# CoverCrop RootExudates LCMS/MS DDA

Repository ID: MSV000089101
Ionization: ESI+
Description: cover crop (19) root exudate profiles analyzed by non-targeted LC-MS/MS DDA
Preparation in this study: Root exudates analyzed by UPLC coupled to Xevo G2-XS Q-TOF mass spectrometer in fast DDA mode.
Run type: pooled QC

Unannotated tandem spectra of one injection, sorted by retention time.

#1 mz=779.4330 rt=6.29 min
- > 70 %: 779.436
- ≤ 10 %: 207.068 214.128 298.087 392.233 449.211 451.206 466.179 498.985 519.264 564.065 581.349 587.247 603.459 651.348 720.130 761.179 771.810

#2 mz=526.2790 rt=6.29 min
- > 70 %: 260.108 269.113 353.158 485.266
- 30–70 %: 188.102 206.778 269.098 328.186 335.081 378.320 381.154 397.193 402.258 406.270 416.173 485.252 496.274 509.223

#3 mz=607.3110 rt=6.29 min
- > 70 %: 258.078 369.202 399.263 400.118
- 30–70 %: 184.079 208.070 257.143 305.222 308.196 443.169 450.211 479.849 485.210 513.044 518.296 539.388 585.862 597.773

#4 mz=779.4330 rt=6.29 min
- > 70 %: 779.436
- ≤ 10 %: 133.093 347.210 385.312 403.832 427.225 467.115 545.927 562.322 575.639 618.570 638.389 688.219 701.270 708.510 713.346 762.495 771.318

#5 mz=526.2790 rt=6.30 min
- > 70 %: 183.097 196.176 268.073 269.110 509.276 517.816
- 30–70 %: 114.095 144.079 183.104 207.065 227.173 334.100 339.195 347.166 360.274 398.316 432.349 483.220

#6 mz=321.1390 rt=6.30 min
- > 70 %: 263.127
- 30–70 %: 141.072 157.060 179.118 194.128 203.115 205.113 222.126 222.919 222.930 279.097 303.247
- 10–30 %: 136.033 149.111 203.081 221.100 245.124 281.073

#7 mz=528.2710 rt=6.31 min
- > 70 %: 528.268
- 30–70 %: 269.102 469.249 486.246 511.309
- 10–30 %: 103.041 127.042 135.089 206.046 246.100 316.204 409.149 412.021 423.125 439.243 464.150 475.256 493.221

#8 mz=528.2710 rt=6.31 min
- > 70 %: 483.673 493.230
- 30–70 %: 136.090 149.031 176.997 281.715 299.154 313.138 387.798 395.275 413.240 446.244 467.306 471.188 487.239 511.239
- 10–30 %: 328.154 412.106

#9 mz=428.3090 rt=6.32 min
- > 70 %: 142.123
- 30–70 %: 242.212
- ≤ 10 %: 111.087 112.110 121.099 143.126 149.027 177.091 224.203 237.190 243.224 245.120 314.236 315.238 339.157 347.156 352.146 387.160

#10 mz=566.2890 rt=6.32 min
- > 70 %: 112.114 149.020 229.088 278.106 443.950 481.217
- 30–70 %: 196.015 207.058 263.199 272.042 366.221 397.749 443.119 486.822 487.713 494.260 524.400 548.349

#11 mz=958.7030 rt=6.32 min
- > 70 %: 958.695
- ≤ 10 %: 421.345 437.113 475.368 560.118 615.390 632.294 659.406 739.326 812.480 813.375 843.446 868.423 869.229 882.496 906.407 908.328 917.280

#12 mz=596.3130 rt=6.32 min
- > 70 %: 177.119 375.208
- 30–70 %: 149.106 178.106 271.165 313.146 375.221 380.021 386.980 523.337 588.974 593.595
- 10–30 %: 191.043 223.214 361.779 441.209 445.265 588.784

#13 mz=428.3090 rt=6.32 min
- > 70 %: 142.124
- 30–70 %: 242.209 242.221
- 10–30 %: 243.213 314.234
- ≤ 10 %: 112.110 121.108 124.114 133.139 143.125 145.056 155.105 184.079 243.150 283.042 307.169 315.231 328.255

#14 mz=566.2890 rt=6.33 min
- > 70 %: 99.050 133.038 182.127 294.016 333.276 345.274 404.770 549.293
- 30–70 %: 140.071 232.076 292.171 340.166 438.232 443.141 506.352 538.858 542.964 549.353

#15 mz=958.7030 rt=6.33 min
- > 70 %: 958.713
- ≤ 10 %: 135.032 148.080 211.112 349.179 439.348 439.371 457.382 615.419 767.431 832.375 841.436 858.683 860.399 861.495 893.306 928.135 946.607

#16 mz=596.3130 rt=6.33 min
- > 70 %: 375.224
- 30–70 %: 375.207 416.323
- 10–30 %: 261.147 267.069 301.107 339.193 341.265 357.168 369.192 370.207 411.192 443.004 479.295 504.193 512.778 514.286 539.214

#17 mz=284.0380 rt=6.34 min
- > 70 %: 256.074
- 30–70 %: 161.058 197.062 202.151 241.054 255.069
- 10–30 %: 133.063 140.116 151.041 152.010 199.075 202.140 227.065 227.080 228.083 229.089 253.049 269.042

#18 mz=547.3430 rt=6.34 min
- > 70 %: 128.078 344.145 391.139
- 30–70 %: 83.083 100.109 100.117 112.110 133.106 190.118 208.137 363.250 375.111 377.096 385.812 394.057 448.248 460.213 530.286

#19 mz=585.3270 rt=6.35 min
- > 70 %: 207.075 585.323
- 30–70 %: 73.035 99.044 133.090 149.026 177.116 235.228 440.150 462.022 474.296 485.324 555.223 568.348
- 10–30 %: 149.034 228.139 264.105 401.096

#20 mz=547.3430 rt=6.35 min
- > 70 %: 207.067 449.188 512.291 530.273
- 30–70 %: 99.042 115.094 166.137 190.122 193.089 255.176 260.133 265.066 323.190 338.151 360.823 364.219 368.129 529.335

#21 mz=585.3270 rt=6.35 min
- > 70 %: 207.068
- 30–70 %: 585.327
- 10–30 %: 97.035 100.081 103.050 143.092 147.114 156.111 203.153 208.075 285.077 297.059 355.077 422.242 445.237 481.261 568.375 569.278

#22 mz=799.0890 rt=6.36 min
- > 70 %: 207.064 799.097
- 30–70 %: 781.083
- 10–30 %: 149.028 633.065
- ≤ 10 %: 150.027 208.063 208.070 368.974 427.005 427.018 428.016 429.012 576.024 634.067 782.076 782.103 783.081

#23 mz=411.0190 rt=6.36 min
- > 70 %: 149.024
- 30–70 %: 352.996
- 10–30 %: 79.054 112.082 114.093 140.108 149.032 188.988 204.987 209.166 211.058 260.189 266.219 279.160 363.192 371.154 371.195 373.184

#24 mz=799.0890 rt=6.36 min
- > 70 %: 207.066
- 30–70 %: 799.095
- 10–30 %: 208.070 427.012 781.070 781.099
- ≤ 10 %: 149.019 149.027 574.024 575.020 575.046 632.065 633.065 633.096 723.043 735.247 780.066 782.089

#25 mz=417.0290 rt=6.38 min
- > 70 %: 229.047
- 30–70 %: 149.028 171.005
- 10–30 %: 114.096 165.063 173.066 191.042 207.065 208.181 229.060 318.202 359.150
- ≤ 10 %: 137.101 184.170 211.013 311.134 344.200 371.168

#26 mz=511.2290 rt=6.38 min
- > 70 %: 370.969
- 30–70 %: 247.068 326.982 370.980 429.009
- 10–30 %: 133.104 207.065 213.047 247.087 287.107 322.215 385.994 429.031 470.046 494.307
- ≤ 10 %: 119.089 144.065 463.020

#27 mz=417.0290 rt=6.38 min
- > 70 %: 229.047
- 30–70 %: 171.007
- 10–30 %: 112.113 115.094 147.095 188.122 207.068 215.099 230.049 293.149 300.153 336.165 359.142 360.155 376.142 376.225
- ≤ 10 %: 149.021 174.020

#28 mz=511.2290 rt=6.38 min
- > 70 %: 247.071
- 30–70 %: 287.105 370.969
- 10–30 %: 112.108 145.072 207.061 247.083 300.195 306.081 370.983 385.128 386.028 413.975 428.994 429.019 471.175 471.196 493.241

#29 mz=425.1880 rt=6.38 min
- > 70 %: 282.097
- 30–70 %: 83.089 119.099 146.082 157.110 158.922 172.111 176.092 191.120 196.167 213.199 239.074 270.219 327.178 343.199 362.176 385.143 390.228

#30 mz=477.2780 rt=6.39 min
- > 70 %: 229.045 233.082 245.136 307.106
- 30–70 %: 107.053 185.143 218.128 289.101 383.162 393.218 396.194 401.187 420.687 459.226 460.245 460.267 460.294 470.820

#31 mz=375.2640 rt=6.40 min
- > 70 %: 293.219
- 30–70 %: 193.132 375.258
- 10–30 %: 95.089 104.996 107.084 150.035 196.131 211.142 211.150 226.132 251.140 257.160 294.141 294.229 295.129 318.248 335.180

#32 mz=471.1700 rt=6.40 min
- > 70 %: 283.090
- 30–70 %: 227.062 265.109
- 10–30 %: 149.023 207.068 227.126
- ≤ 10 %: 100.116 122.096 125.002 172.138 191.151 223.065 249.966 266.103 266.133 275.163 297.032 319.193

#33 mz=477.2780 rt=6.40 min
- > 70 %: 233.074
- 30–70 %: 112.114 149.021 149.030 166.152 207.067 220.191 233.092 265.107 288.201 395.217
- 10–30 %: 86.064 207.201 213.098 260.131 267.131 307.118 417.228

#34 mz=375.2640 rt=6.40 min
- > 70 %: 293.223
- 10–30 %: 81.071 121.103 149.024 204.152 206.131 209.900 211.142 227.061 236.122 294.142 296.004 330.258 334.659 357.180 375.262
- ≤ 10 %: 136.075 288.116

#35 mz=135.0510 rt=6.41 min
- > 70 %: 77.039 107.051
- 10–30 %: 79.054 91.054 115.054
- ≤ 10 %: 72.887 91.014 92.059 94.035 95.052 104.065 105.071 107.083 108.051 120.050 120.059 120.083 133.072

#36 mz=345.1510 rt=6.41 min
- > 70 %: 135.081
- 10–30 %: 107.047 136.087 173.097 234.109
- ≤ 10 %: 107.055 133.100 136.082 138.000 147.087 152.090 161.100 166.124 173.106 234.120 263.183 305.137 323.107

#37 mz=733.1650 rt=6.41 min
- > 70 %: 733.173
- ≤ 10 %: 133.084 224.080 229.044 249.144 319.218 539.116 542.292 557.180 567.173 567.349 583.721 585.264 590.248 614.227 619.800 716.256 717.440

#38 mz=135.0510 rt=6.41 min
- > 70 %: 107.049
- 30–70 %: 77.039
- 10–30 %: 91.056 115.053
- ≤ 10 %: 65.040 68.987 79.057 79.063 91.050 91.061 92.053 93.032 95.050 96.051 108.056 119.053 120.056 121.087

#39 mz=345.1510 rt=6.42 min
- > 70 %: 135.081
- 10–30 %: 173.098 234.117
- ≤ 10 %: 107.049 107.057 110.060 115.051 136.085 136.090 137.118 161.095 166.125 176.112 177.108 187.118 264.203 304.197 345.156

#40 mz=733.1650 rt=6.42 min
- > 70 %: 717.437
- 30–70 %: 99.050 207.078 229.050 259.155 519.698
- 10–30 %: 133.083 133.090 424.110 523.308 559.206 566.314 597.468 613.160 622.538 653.358 669.214 714.478

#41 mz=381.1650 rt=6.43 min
- > 70 %: 102.066 167.137 205.103 337.216
- 30–70 %: 115.061 141.117 149.024 157.054 165.085 167.124 189.059 225.075 259.109 292.179 299.172 321.256 324.072 341.136

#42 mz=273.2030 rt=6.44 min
- > 70 %: 164.147 191.151 191.159
- 30–70 %: 82.065 109.077
- 10–30 %: 82.073 84.970 160.052 160.063 165.074 165.151 192.153
- ≤ 10 %: 69.078 105.035 110.084 173.106 192.108 197.065

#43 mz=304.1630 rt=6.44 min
- > 70 %: 145.067
- 10–30 %: 117.069 129.072 135.049 146.096 159.122 177.104 178.168 187.081 203.110 206.159 227.112 287.258
- ≤ 10 %: 96.050 186.086 198.090 204.102 258.105

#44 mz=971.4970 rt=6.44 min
- > 70 %: 469.328
- 30–70 %: 971.505
- 10–30 %: 411.292 451.315 451.336 470.330 627.346 627.367 825.439
- ≤ 10 %: 129.051 146.059 147.068 439.329 581.360 628.353 658.673 767.499 858.325

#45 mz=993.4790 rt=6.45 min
- > 70 %: 993.494
- ≤ 10 %: 112.113 417.359 431.210 624.269 639.311 721.403 749.349 833.714 868.723 901.481 901.545 901.795 912.282 958.226 958.289 974.625 977.992

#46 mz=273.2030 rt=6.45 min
- > 70 %: 191.156
- 30–70 %: 109.078 164.144
- 10–30 %: 82.066 107.092 160.055
- ≤ 10 %: 82.073 83.085 109.085 110.079 128.055 131.087 146.924 174.066 174.134 192.160 237.145 238.133

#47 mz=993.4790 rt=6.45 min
- > 70 %: 834.848 853.459 937.051 976.279 988.555
- 30–70 %: 91.041 449.166 623.714 648.203 655.786 664.223 738.173 742.267 792.702 792.919 798.721 871.423 958.502

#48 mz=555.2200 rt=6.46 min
- > 70 %: 409.182
- 30–70 %: 265.118 314.092 353.073 382.153 388.223 473.390 474.058 515.105
- 10–30 %: 100.117 149.024 367.133 371.016 381.159 475.227 493.317 533.730 538.316

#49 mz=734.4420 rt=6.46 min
- > 70 %: 133.087
- 30–70 %: 99.047 177.111 509.710 718.435 734.435
- 10–30 %: 151.101 221.139 319.211 337.098 402.224 449.155 529.192 562.731 672.462 717.427 717.452 728.203

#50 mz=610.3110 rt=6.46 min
- > 70 %: 341.259 397.095 419.340 467.159 467.317 487.874 500.300
- 30–70 %: 97.075 278.073 289.080 454.253 482.289 485.165 528.342 566.366 570.263 582.287 596.110

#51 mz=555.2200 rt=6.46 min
- > 70 %: 409.185
- 30–70 %: 89.030 117.077 233.072 301.170 504.308
- 10–30 %: 112.110 183.063 225.174 291.157 381.162 386.219 392.275 409.210 410.218 413.182 514.241 520.258

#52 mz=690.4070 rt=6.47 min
- > 70 %: 133.089 673.397
- 30–70 %: 99.043 673.419 674.401
- 10–30 %: 131.075 177.112 205.114 221.153 231.157 275.150 275.198 303.183 347.219 435.269 449.983 634.259 672.802

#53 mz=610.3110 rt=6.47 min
- > 70 %: 304.144 401.030
- 30–70 %: 211.104 265.120 285.111 303.197 303.211 304.191 327.046 335.111 406.111 426.216 515.136 519.246 528.899 558.523 584.788 592.486

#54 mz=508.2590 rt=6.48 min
- > 70 %: 428.328
- 10–30 %: 429.331
- ≤ 10 %: 151.117 164.117 210.143 229.081 292.159 311.716 330.111 346.252 349.220 361.232 409.220 429.349 449.179 462.302 466.120 468.195

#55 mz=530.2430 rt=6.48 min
- > 70 %: 448.187
- 30–70 %: 448.210
- 10–30 %: 153.095 166.126 189.054 269.061 281.117 281.151 284.144 304.192 305.073 358.298 366.118 367.233 447.263 448.674 510.002 513.249

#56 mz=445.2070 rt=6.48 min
- > 70 %: 235.117 364.249
- 30–70 %: 89.067 138.129 179.089 234.120 281.061 303.252 346.234 364.268 429.896 445.203
- 10–30 %: 145.109 209.092 247.057 292.205 386.273 428.159

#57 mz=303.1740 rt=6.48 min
- > 70 %: 145.064
- 30–70 %: 83.098 159.127 162.094 167.055 204.029
- 10–30 %: 107.087 119.090 158.921 159.067 168.086 168.110 176.107 178.060 178.990 181.054 262.153 267.003

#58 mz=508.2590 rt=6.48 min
- > 70 %: 428.330
- 10–30 %: 429.330
- ≤ 10 %: 207.067 264.182 266.123 282.226 307.149 346.242 346.254 352.794 370.036 374.284 409.221 425.350 447.296 487.274 491.232 499.268

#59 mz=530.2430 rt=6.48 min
- > 70 %: 448.188
- 30–70 %: 218.127 415.121 449.187 452.114
- 10–30 %: 158.125 269.965 270.111 270.207 365.183 366.114 410.198 414.770 439.364 447.197 448.207 495.231 512.335

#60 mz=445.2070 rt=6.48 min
- > 70 %: 364.250
- 30–70 %: 171.108 216.130 234.118 259.177 346.244 372.754 400.251 428.240
- 10–30 %: 83.084 150.034 160.059 181.072 262.178 299.170 346.073 428.211 445.201
